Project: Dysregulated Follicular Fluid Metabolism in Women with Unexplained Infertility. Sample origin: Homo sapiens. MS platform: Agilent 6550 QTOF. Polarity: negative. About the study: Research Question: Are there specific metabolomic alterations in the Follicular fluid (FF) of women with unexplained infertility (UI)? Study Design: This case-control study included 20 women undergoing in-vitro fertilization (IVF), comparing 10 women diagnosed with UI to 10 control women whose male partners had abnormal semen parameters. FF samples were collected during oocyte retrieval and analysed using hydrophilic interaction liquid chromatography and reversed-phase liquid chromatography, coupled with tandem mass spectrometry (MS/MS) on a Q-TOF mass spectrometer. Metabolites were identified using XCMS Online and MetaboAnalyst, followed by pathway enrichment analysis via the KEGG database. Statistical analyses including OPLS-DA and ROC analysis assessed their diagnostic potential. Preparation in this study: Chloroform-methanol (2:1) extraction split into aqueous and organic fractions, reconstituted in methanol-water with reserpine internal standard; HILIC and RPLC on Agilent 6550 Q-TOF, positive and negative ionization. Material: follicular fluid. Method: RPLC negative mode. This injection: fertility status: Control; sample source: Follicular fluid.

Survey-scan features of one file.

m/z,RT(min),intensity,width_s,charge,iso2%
836.711,11.50,1.5e4,16,-,-
838.723,11.50,7.3e3,16,-,-
829.634,11.50,4.9e3,27,-,-
769.616,11.50,4.0e3,44,-,-
772.573,11.50,3.1e3,33,-,-
874.592,11.50,2.9e3,32,-,-
833.621,11.58,8.8e3,41,-,-
918.795,11.64,5.8e3,14,-,-
942.797,11.64,5.4e3,11,-,-
884.620,11.64,3.2e3,31,-,-
944.812,11.70,2.4e4,14,1,85
920.809,11.70,8.0e3,14,1,-
968.812,11.70,5.9e3,10,1,69
857.667,11.81,8.8e3,59,-,-
847.641,11.82,1.6e5,66,1,-
797.648,11.82,1.1e4,59,1,-
986.750,11.87,3.5e3,19,1,-
888.935,11.87,3.0e3,66,-,-
988.767,11.95,4.9e3,20,1,42
304.986,11.95,3.6e3,25,-,-
824.619,11.99,3.2e3,38,-,-
912.653,12.03,4.6e3,49,1,-
938.932,12.03,3.0e3,52,-,-
861.653,12.10,4.4e3,71,1,-
849.645,12.12,6.7e4,69,1,18
356.992,12.19,3.5e3,25,-,-
835.635,12.26,6.8e3,88,1,44
905.598,12.43,1.2e4,51,1,99
965.558,12.53,4.5e3,59,-,-
737.530,12.53,3.9e3,79,-,-
751.013,12.53,3.4e3,291,-,-
963.555,12.58,3.6e3,59,-,-
571.494,12.62,2.0e4,260,1,-
792.527,12.62,9.3e3,67,1,-
816.526,12.62,6.1e3,77,1,84
276.989,12.62,3.8e3,31,-,-
542.843,12.62,3.7e3,258,-,-
312.996,12.62,3.5e3,57,-,-
735.014,12.62,3.3e3,296,-,-
599.525,12.64,1.9e4,259,-,-
589.005,12.64,4.3e3,278,-,-
822.564,12.64,4.2e3,50,-,-
260.995,12.64,3.7e3,23,-,-
414.997,12.68,4.8e3,291,-,-
639.008,12.68,4.0e3,291,-,-
846.567,12.68,3.8e3,67,-,-
617.007,12.68,3.8e3,297,-,-
845.563,12.68,3.5e3,40,-,-
544.840,12.68,3.3e3,263,-,-
739.012,12.68,3.2e3,294,-,-
794.534,12.72,6.9e3,65,-,-
270.985,12.72,4.7e3,30,-,-
452.998,12.72,4.6e3,293,-,-
583.007,12.72,4.5e3,288,-,-
480.997,12.72,4.3e3,298,-,-
603.006,12.72,4.1e3,291,-,-
291.004,12.72,3.8e3,50,-,-
631.005,12.72,3.8e3,294,-,-
815.017,12.72,3.0e3,288,-,-
809.017,12.72,3.0e3,291,-,-
362.998,12.76,5.0e3,296,-,-
463.001,12.76,4.6e3,291,-,-
581.002,12.76,4.3e3,297,-,-
525.001,12.76,4.2e3,297,-,-
661.009,12.76,4.2e3,295,-,-
573.005,12.76,4.1e3,291,-,-
697.012,12.76,3.8e3,287,-,-
222.996,12.76,3.5e3,283,-,-
819.541,12.76,2.9e3,50,-,-
282.986,12.81,6.1e3,89,-,-
290.986,12.81,4.9e3,50,-,-
489.000,12.81,4.6e3,291,-,-
328.992,12.81,4.5e3,98,-,-
647.010,12.81,4.4e3,287,-,-
507.001,12.81,4.3e3,294,-,-
543.002,12.81,3.9e3,296,-,-
539.002,12.81,3.9e3,293,-,-
585.005,12.81,3.9e3,294,-,-
599.005,12.81,3.9e3,291,-,-
633.010,12.81,3.8e3,298,-,-
733.014,12.81,3.6e3,282,-,-
140.994,12.81,3.6e3,296,-,-
769.013,12.81,3.2e3,291,-,-
743.013,12.81,3.1e3,297,-,-
318.993,12.83,5.8e3,277,-,-
342.991,12.83,5.3e3,289,-,-
495.002,12.83,5.0e3,286,-,-
492.999,12.83,4.6e3,280,-,-
844.556,12.83,4.6e3,73,-,-
565.006,12.83,4.5e3,291,-,-
515.004,12.83,4.2e3,291,-,-
509.000,12.83,4.2e3,295,-,-
320.995,12.83,4.1e3,35,-,-
651.010,12.83,4.0e3,296,-,-
575.006,12.83,4.0e3,296,-,-
659.010,12.83,3.9e3,291,-,-
597.007,12.83,3.9e3,296,-,-
723.013,12.83,3.4e3,296,-,-
761.014,12.83,3.4e3,288,-,-
729.013,12.83,3.4e3,296,-,-
